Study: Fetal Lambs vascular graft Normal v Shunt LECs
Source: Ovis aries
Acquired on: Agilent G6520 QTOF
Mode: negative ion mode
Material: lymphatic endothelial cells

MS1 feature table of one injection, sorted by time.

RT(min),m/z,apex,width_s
5.86,131.003,8.8e2,11
5.91,193.064,9.1e2,9
5.91,119.027,8.4e2,11
5.91,213.195,6.0e2,6
5.94,115.082,1.7e3,15
5.94,138.027,1.3e3,9
5.94,152.045,8.0e2,8
5.94,185.164,6.8e2,8
5.94,293.189,6.1e2,6
5.94,281.262,4.8e2,9
5.96,232.933,2.2e3,10
5.96,135.979,2.1e3,11
5.96,208.943,6.4e2,11
5.96,177.053,6.3e2,6
5.96,311.181,4.2e2,13
5.98,199.178,1.9e3,10
5.98,227.211,1.8e3,10
5.98,313.196,1.5e3,9
5.98,134.980,6.4e2,11
5.98,237.090,5.2e2,4
5.98,234.931,4.1e2,8
5.98,166.057,4.1e2,10
5.99,176.055,2.0e3,9
5.99,129.098,1.8e3,19
5.99,138.948,8.5e2,6
6.03,122.974,1.4e3,11
6.03,944.965,5.6e2,10
6.03,380.992,5.4e2,9
6.04,292.905,5.0e2,8
6.04,250.159,4.4e2,10
6.08,98.958,9.4e2,28
6.08,330.991,6.7e2,8
6.08,174.965,5.7e2,10
6.11,136.943,1.6e3,18
6.14,194.944,1.3e3,17
6.14,115.046,7.2e2,14
6.18,135.039,1.2e3,16
6.19,156.959,7.7e2,13
6.23,135.979,1.8e3,13
6.23,235.192,9.5e2,12
6.23,193.068,8.6e2,8
6.23,293.194,5.1e2,12
6.23,292.899,4.2e2,7
6.26,122.974,1.4e3,13
6.26,115.080,1.4e3,12
6.26,173.966,1.2e3,9
6.26,188.948,1.1e3,13
6.26,141.025,1.1e3,11
6.26,129.063,7.3e2,8
6.26,380.992,6.4e2,7
6.28,129.100,1.8e3,10
6.28,138.029,1.1e3,13
6.28,271.181,1.0e3,7
6.28,174.964,9.5e2,6
6.28,116.081,9.3e2,10
6.28,336.915,6.3e2,12
6.28,134.981,5.7e2,10
6.29,227.215,1.6e3,10
6.29,249.985,9.7e2,6
6.29,138.951,7.8e2,13
6.29,155.957,6.9e2,10
6.29,894.977,5.4e2,10
6.29,112.994,5.3e2,12
6.29,394.994,4.3e2,5
6.33,136.947,1.4e3,8
6.34,116.970,2.0e3,10
6.34,115.084,1.3e3,11
6.34,59.018,1.1e3,44
6.34,315.267,5.4e2,7
6.36,119.027,8.4e2,14
6.44,59.020,8.0e2,5
6.54,119.036,9.0e2,15
6.54,138.038,8.9e2,7
6.54,129.072,6.1e2,7
6.56,232.952,2.0e3,7
6.56,227.229,1.8e3,7
6.59,176.066,2.1e3,7
6.59,122.983,1.7e3,7
6.59,131.010,1.0e3,6
6.59,210.955,5.2e2,5
6.61,136.954,1.5e3,7
6.66,176.052,1.9e3,19
6.66,285.107,9.3e2,9
6.68,129.097,1.7e3,7
6.68,135.978,1.6e3,8
6.68,115.046,5.9e2,9
6.69,152.045,1.0e3,7
6.69,280.992,9.6e2,10
6.69,156.958,7.6e2,7
6.69,388.828,5.7e2,7
6.69,144.073,4.6e2,8
6.73,134.981,8.8e2,12
6.74,256.246,1.4e3,19
6.74,121.036,1.1e3,20
6.74,119.983,6.5e2,7
6.78,173.964,1.1e3,19
6.78,116.078,9.1e2,8
6.78,155.953,7.2e2,14
6.78,844.955,4.9e2,9
6.79,116.968,2.1e3,19
6.79,257.161,1.2e3,7
6.79,138.025,1.0e3,12
6.81,129.098,1.9e3,13
6.81,230.997,9.3e2,14
6.86,152.041,1.1e3,10
6.88,141.024,1.4e3,6
6.88,188.948,1.1e3,6
6.88,59.018,1.1e3,20
6.88,98.957,8.9e2,23
6.88,174.966,7.1e2,8
6.89,207.020,1.4e3,10
6.93,156.960,8.8e2,6
6.94,199.180,1.3e3,6
6.94,208.944,5.8e2,16
6.94,894.969,4.0e2,6
6.99,59.023,5.2e2,9
6.99,144.084,4.7e2,5
7.01,138.039,8.9e2,5
7.03,115.091,1.4e3,5
7.03,116.089,8.9e2,5
7.03,269.280,4.4e2,5
7.19,116.089,8.5e2,7
7.23,115.091,1.3e3,7
7.23,115.056,6.5e2,7
7.24,59.024,5.0e2,9
7.26,177.051,7.7e2,9
7.29,59.019,8.5e2,9
7.29,116.081,7.2e2,9
7.29,185.164,6.4e2,10
7.29,126.915,6.1e2,6
7.33,131.002,1.3e3,9
7.33,98.958,1.1e3,39
7.34,112.991,4.5e2,12
7.38,59.023,5.2e2,14
7.44,233.055,1.7e3,7
7.44,122.974,1.5e3,30
7.44,135.979,1.4e3,8
7.46,232.934,1.6e3,12
7.46,138.950,9.6e2,17
7.51,156.959,9.0e2,30
7.51,235.192,8.3e2,9
7.51,894.967,4.5e2,11
7.51,354.866,4.5e2,12
7.53,119.036,1.0e3,14
7.61,285.113,1.3e3,21
7.61,284.278,8.7e2,15
7.61,380.989,6.1e2,16
7.66,173.966,1.1e3,11
7.66,116.077,8.0e2,8
7.68,130.999,1.3e3,23
7.74,119.027,1.4e3,31
7.74,141.024,1.2e3,21
7.76,227.213,1.9e3,14
7.76,134.978,8.8e2,8
7.76,61.992,7.6e2,14
7.76,394.992,4.7e2,9
7.78,171.109,1.3e3,9
7.81,116.081,1.3e3,8
7.81,194.946,1.3e3,9
7.81,241.228,1.2e3,26
7.83,199.178,1.5e3,8
7.83,131.080,1.3e3,9
7.84,232.934,1.0e3,9
7.84,129.062,9.7e2,9
7.89,188.950,1.2e3,6
7.89,380.988,6.4e2,9
7.94,119.036,1.0e3,8
8.01,138.032,9.7e2,14
8.04,188.947,1.2e3,11
8.06,136.945,1.6e3,21
8.06,256.249,1.5e3,9
8.06,134.979,7.1e2,23
8.06,155.957,5.8e2,6
8.08,61.995,4.6e2,11
8.11,138.951,9.7e2,22
8.11,271.099,5.8e2,13
8.11,255.043,4.4e2,10
8.13,135.979,1.2e3,20
8.13,232.934,1.1e3,11
8.14,176.055,2.0e3,16
8.14,199.180,1.5e3,16
8.18,131.001,1.0e3,14
8.18,258.936,6.7e2,9
8.18,166.056,5.2e2,15
8.19,122.975,1.8e3,19
8.19,233.057,1.4e3,17
8.19,241.229,1.3e3,16
8.21,188.950,1.4e3,7
8.21,208.080,9.2e2,20
8.21,336.916,4.4e2,9
8.21,394.994,4.4e2,13
8.23,130.099,4.3e2,14
8.23,162.976,4.2e2,6
8.26,227.213,1.6e3,16
8.26,141.024,1.2e3,20
8.26,176.992,6.7e2,12
8.28,129.099,2.1e3,36
8.28,158.132,1.1e3,16
8.28,77.046,9.1e2,8
8.28,292.902,5.1e2,10
8.28,198.967,4.5e2,6
8.29,119.027,1.0e3,19
8.29,193.063,8.9e2,10
8.31,176.053,2.0e3,16
8.33,256.247,1.4e3,14
8.33,230.996,1.1e3,4
8.33,173.964,7.6e2,20
8.33,286.924,5.0e2,8
8.33,144.073,5.0e2,12
8.38,235.190,8.0e2,18
8.38,176.939,7.5e2,9
8.41,232.932,1.4e3,9
8.41,330.992,7.7e2,16
8.44,247.070,1.1e3,12
8.44,265.158,1.0e3,8
8.48,155.955,6.1e2,12
8.48,130.099,4.8e2,9
8.54,134.979,9.4e2,12
8.54,115.047,7.9e2,37
8.54,61.994,5.0e2,13
8.54,380.989,4.6e2,9
8.56,176.991,7.2e2,5
8.56,394.990,4.3e2,24
8.59,173.965,6.6e2,9
8.59,255.036,4.8e2,13
8.59,336.913,4.6e2,15
8.61,194.945,1.3e3,5
8.63,116.080,9.3e2,62
8.73,122.976,1.6e3,25
8.73,241.225,8.9e2,8
8.73,235.190,8.4e2,8
8.73,152.044,8.0e2,11
8.73,944.974,4.1e2,8
8.74,199.178,1.3e3,8
8.74,232.931,1.2e3,8
8.74,98.957,1.0e3,27
8.74,180.996,9.9e2,9
8.74,131.000,9.7e2,7
8.74,166.054,5.6e2,8
8.74,250.156,4.9e2,10
8.74,61.993,4.1e2,8
8.76,177.051,7.6e2,12
8.76,134.980,7.4e2,22
8.76,130.098,5.4e2,12
8.78,116.967,2.3e3,8
8.78,280.990,8.5e2,8
8.78,174.966,6.8e2,19
8.79,122.972,1.9e3,8
8.79,129.097,1.8e3,8
8.79,144.072,5.0e2,7
8.79,354.869,4.6e2,13
8.81,121.036,1.5e3,27
8.81,256.250,1.4e3,16
8.81,285.109,7.3e2,12
8.81,330.994,6.5e2,18
8.83,171.145,2.3e3,8
8.83,232.936,1.3e3,16
8.83,249.983,9.6e2,9
8.83,185.164,5.6e2,6
8.84,136.944,1.4e3,27
8.84,386.827,6.2e2,10
8.84,213.193,5.3e2,4
8.86,129.100,2.0e3,24
8.86,247.072,1.0e3,8
8.86,173.968,9.8e2,11
8.86,265.161,8.2e2,21
8.86,176.940,5.1e2,8
8.86,394.993,5.1e2,12
8.88,116.970,1.8e3,24
8.88,231.000,1.1e3,15
8.91,188.949,1.2e3,21
8.91,59.019,1.2e3,40
8.91,284.281,1.2e3,18
8.91,193.064,9.2e2,17
8.91,138.027,8.8e2,17
8.91,386.837,4.4e2,9
8.96,231.097,5.4e2,8
8.96,844.976,5.0e2,13
8.96,271.100,4.7e2,12
8.99,180.999,9.7e2,11
8.99,115.048,7.2e2,28
8.99,388.831,6.4e2,18
8.99,176.991,5.3e2,12
8.99,494.985,4.5e2,9
9.01,230.996,1.2e3,10
9.01,269.256,5.8e2,9
9.01,209.080,4.8e2,17
9.03,256.246,1.5e3,8
9.03,119.027,1.1e3,28
9.06,208.079,7.9e2,10
9.06,156.957,7.1e2,11
9.06,146.999,7.1e2,19
9.06,138.948,6.3e2,6
9.06,155.952,5.3e2,8
9.06,386.831,4.7e2,10
9.08,135.979,1.4e3,24
9.08,217.083,1.0e3,27
9.11,227.210,1.4e3,10
9.11,131.000,1.4e3,12
9.11,199.179,1.4e3,12
9.11,158.131,9.1e2,9
9.11,129.061,4.3e2,7
9.13,180.984,7.0e2,10
9.14,280.995,9.2e2,20
9.18,386.801,5.9e2,11
9.19,129.088,1.8e3,8
9.19,199.161,1.3e3,11
9.19,241.207,9.4e2,8
9.21,161.003,1.4e3,13
9.23,256.225,1.5e3,8
9.23,121.026,1.3e3,8
9.23,247.036,1.2e3,8
9.23,235.173,7.0e2,7
9.26,125.039,1.7e3,13
9.26,146.989,6.2e2,8
9.26,271.071,5.5e2,8
9.26,288.897,4.8e2,6
9.26,292.877,4.4e2,7
9.28,141.011,1.4e3,13
9.28,138.016,1.0e3,13
9.36,143.114,2.1e3,13
9.36,59.018,1.6e3,52
9.38,354.862,4.2e2,8
9.41,125.049,1.6e3,6
9.41,136.943,1.2e3,6
9.41,116.079,8.4e2,13
9.41,194.945,7.8e2,8
9.41,185.159,7.3e2,7
9.41,196.993,5.6e2,7
9.43,284.275,9.2e2,5
9.43,138.025,9.1e2,12
9.43,173.961,7.0e2,9
9.43,178.975,5.9e2,7
9.44,129.098,1.9e3,14
9.44,116.969,1.5e3,13
9.44,98.958,7.6e2,14
9.46,131.000,1.1e3,8
9.46,285.113,9.7e2,6
9.46,271.095,5.6e2,8
9.48,141.023,2.2e3,12
9.48,121.037,1.2e3,7
9.48,115.048,8.9e2,7
9.48,352.868,5.4e2,14
9.53,199.181,1.2e3,7
9.53,188.948,1.1e3,12
9.53,173.967,1.0e3,7
9.53,134.980,8.6e2,9
9.54,122.975,1.3e3,7
9.56,119.028,8.3e2,22
9.63,94.986,4.6e2,13
9.64,143.115,2.2e3,21
9.66,161.017,1.3e3,16
9.66,176.989,7.5e2,8
9.66,152.043,7.4e2,13
9.68,129.097,1.7e3,17
9.68,119.026,1.0e3,13
9.71,136.945,1.2e3,21
9.71,138.027,8.8e2,21
9.76,258.930,6.1e2,11
9.79,256.245,1.5e3,17
9.79,173.966,1.1e3,17
9.79,146.999,9.7e2,5
9.79,217.082,9.1e2,15
9.79,247.071,8.6e2,11
9.79,235.191,7.0e2,14
9.79,269.255,5.1e2,9
9.81,280.993,9.7e2,15
9.81,444.985,5.1e2,13
9.81,430.983,4.9e2,7
9.81,61.992,4.7e2,15
9.81,155.954,4.3e2,14
9.83,284.274,8.2e2,5
9.83,137.042,7.8e2,11
9.83,271.097,5.6e2,12
9.83,196.995,5.4e2,11
9.84,232.934,1.5e3,16
9.84,116.078,9.6e2,7
9.84,177.049,6.8e2,6
9.84,138.950,5.0e2,8
9.84,386.830,5.0e2,15
9.86,230.994,9.5e2,4
9.86,134.979,6.4e2,17
9.86,129.062,5.8e2,21
9.88,199.178,1.2e3,24
9.88,212.966,6.4e2,8
9.88,115.046,6.3e2,11
9.88,127.008,4.3e2,15
9.93,176.053,1.6e3,16
9.93,98.958,7.1e2,33
9.93,330.987,6.2e2,10
9.98,116.968,1.9e3,34
9.98,176.988,5.7e2,10
9.99,250.152,4.2e2,9
10.01,130.992,9.0e2,7
10.04,388.823,4.1e2,9
10.08,59.014,1.3e3,11
10.09,212.964,5.7e2,9
10.11,380.985,4.4e2,6
10.14,131.001,1.2e3,9
10.14,161.017,1.1e3,5
